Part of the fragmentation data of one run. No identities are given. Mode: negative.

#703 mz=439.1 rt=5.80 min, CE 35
strong (>30%): 259.0 276.9 341.0 421.0
medium (5-30%): 422.3
weak (<5%): 179.0 240.9 342.3 379.0

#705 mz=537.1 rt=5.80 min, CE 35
strong (>30%): 439.1
medium (5-30%): 195.0

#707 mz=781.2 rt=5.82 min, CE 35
strong (>30%): 438.9

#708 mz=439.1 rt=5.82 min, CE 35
strong (>30%): 259.0 277.0 341.1 421.0
medium (5-30%): 342.2
weak (<5%): 160.8 195.1 232.8 250.7 260.1

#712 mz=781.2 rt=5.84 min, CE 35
strong (>30%): 439.0

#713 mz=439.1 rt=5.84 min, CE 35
strong (>30%): 259.0 341.1 420.9
medium (5-30%): 260.0 276.9 341.9
weak (<5%): 241.0 245.2 422.3

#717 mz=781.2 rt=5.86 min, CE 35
strong (>30%): 439.0

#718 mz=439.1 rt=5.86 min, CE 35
strong (>30%): 258.9 277.0 341.1
medium (5-30%): 342.3 403.0 421.1
weak (<5%): 260.1 358.1 422.2

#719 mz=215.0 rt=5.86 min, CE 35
strong (>30%): 178.9
medium (5-30%): 179.9
weak (<5%): 119.0 161.0

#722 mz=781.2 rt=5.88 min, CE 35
strong (>30%): 439.1

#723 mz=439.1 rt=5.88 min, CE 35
strong (>30%): 258.9 277.0 341.0 421.0
weak (<5%): 161.1 260.0 277.9 339.0 342.0

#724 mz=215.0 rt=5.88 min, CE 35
strong (>30%): 178.9
weak (<5%): 160.9 179.9

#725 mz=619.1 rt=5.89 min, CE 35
strong (>30%): 429.1 471.1 543.1 587.0
medium (5-30%): 411.1 430.1 453.2 525.1 544.2 569.1 575.1 588.1 601.0 602.1
weak (<5%): 317.2 350.8 393.1 439.2 472.2 493.1 599.8

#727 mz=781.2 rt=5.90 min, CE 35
strong (>30%): 439.1

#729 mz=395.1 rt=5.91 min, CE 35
strong (>30%): 215.1 258.9 297.0 322.0
medium (5-30%): 179.0 214.3 231.0 254.0 260.0 263.0 273.3 274.1 286.8 295.0 297.9 305.1 331.8 375.9 376.8 378.6
weak (<5%): 202.1 207.6 213.0 246.2 246.9 252.0 253.1 258.0 271.3 272.1 306.0 307.8 324.9 358.0 359.2 377.8

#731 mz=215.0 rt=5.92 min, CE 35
strong (>30%): 178.9
medium (5-30%): 161.0 180.0
weak (<5%): 143.0

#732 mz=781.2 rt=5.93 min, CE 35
strong (>30%): 439.0

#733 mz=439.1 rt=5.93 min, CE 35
strong (>30%): 259.1 341.1 421.1
medium (5-30%): 229.0 277.0 277.9 422.1
weak (<5%): 259.8 340.0 341.8 403.0

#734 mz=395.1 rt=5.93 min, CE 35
strong (>30%): 215.0 258.9 267.0 274.2 276.1 297.0 304.9 332.2 376.8
medium (5-30%): 172.0 199.0 213.0 214.1 247.0 252.2 254.2 256.2 272.1 285.7 288.2 295.7 298.0 305.8 319.1 320.9 322.0 323.9 332.9 336.0 339.8 350.3 358.7 365.2 375.8 377.7 378.9

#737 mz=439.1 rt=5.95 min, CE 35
strong (>30%): 259.0 341.1
medium (5-30%): 260.0 277.0 342.1 421.0
weak (<5%): 321.3 339.6 422.0

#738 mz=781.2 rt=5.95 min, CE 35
strong (>30%): 439.0
weak (<5%): 681.0 681.9

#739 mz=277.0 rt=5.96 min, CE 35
strong (>30%): 96.8

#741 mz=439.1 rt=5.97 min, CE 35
strong (>30%): 259.0 341.0
medium (5-30%): 277.0 420.9
weak (<5%): 195.0 342.3 402.9 405.0 422.0

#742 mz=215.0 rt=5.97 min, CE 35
strong (>30%): 178.8
medium (5-30%): 180.0
weak (<5%): 119.0 142.9 161.0

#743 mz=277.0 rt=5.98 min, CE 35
strong (>30%): 96.8

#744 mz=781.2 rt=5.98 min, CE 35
strong (>30%): 438.9
medium (5-30%): 680.9
weak (<5%): 643.0 682.0

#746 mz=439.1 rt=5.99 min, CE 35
strong (>30%): 258.9 341.1 421.0
medium (5-30%): 277.1 342.0 422.0
weak (<5%): 174.9 221.1 245.2 251.1 277.9 339.5 403.2 422.8

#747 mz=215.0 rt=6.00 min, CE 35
strong (>30%): 178.9
medium (5-30%): 161.0 180.0

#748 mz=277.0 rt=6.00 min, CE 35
strong (>30%): 96.9

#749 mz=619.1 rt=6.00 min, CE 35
strong (>30%): 429.2 471.1 543.2 587.1 601.0
medium (5-30%): 276.9 346.0 350.8 411.1 430.2 453.1 544.2 572.9 583.0 588.3 599.7 601.9
weak (<5%): 332.8 334.7 347.1 399.1 408.9 438.7 439.3 472.1 482.1 484.1 493.3 519.8 525.0 569.1 570.1 575.2 580.8 583.8 602.6

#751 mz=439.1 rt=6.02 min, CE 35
strong (>30%): 259.0 276.9 340.9
medium (5-30%): 218.9 341.9 420.5 421.1 422.0
weak (<5%): 160.9 199.1 229.0 245.0 257.9 260.1 267.2 311.1 338.9 348.2 363.9 403.0

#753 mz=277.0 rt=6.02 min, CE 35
strong (>30%): 96.8
weak (<5%): 239.0

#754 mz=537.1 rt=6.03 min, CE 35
strong (>30%): 439.0
weak (<5%): 195.0

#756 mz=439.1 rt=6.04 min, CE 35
strong (>30%): 259.0 340.9 420.9
medium (5-30%): 219.0 277.0 340.1 342.0 403.0 421.6 422.2
weak (<5%): 161.0 191.2 199.2 216.8 260.0 347.6 392.8 399.9

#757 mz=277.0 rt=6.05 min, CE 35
strong (>30%): 96.8
weak (<5%): 178.0

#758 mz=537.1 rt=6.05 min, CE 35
strong (>30%): 439.0
weak (<5%): 191.0 195.0 356.8

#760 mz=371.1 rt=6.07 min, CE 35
strong (>30%): 190.9

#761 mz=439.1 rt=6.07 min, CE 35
strong (>30%): 258.9 341.0
medium (5-30%): 245.1 276.9 342.0 402.9 420.9 422.1
weak (<5%): 179.2 198.9 217.0 218.8 232.9 260.0 340.0 350.1 399.5

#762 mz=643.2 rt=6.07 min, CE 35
strong (>30%): 624.9
medium (5-30%): 303.0 320.9 479.1 497.0 539.0 626.0
weak (<5%): 480.0 497.9 540.0

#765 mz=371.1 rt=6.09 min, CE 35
strong (>30%): 190.9
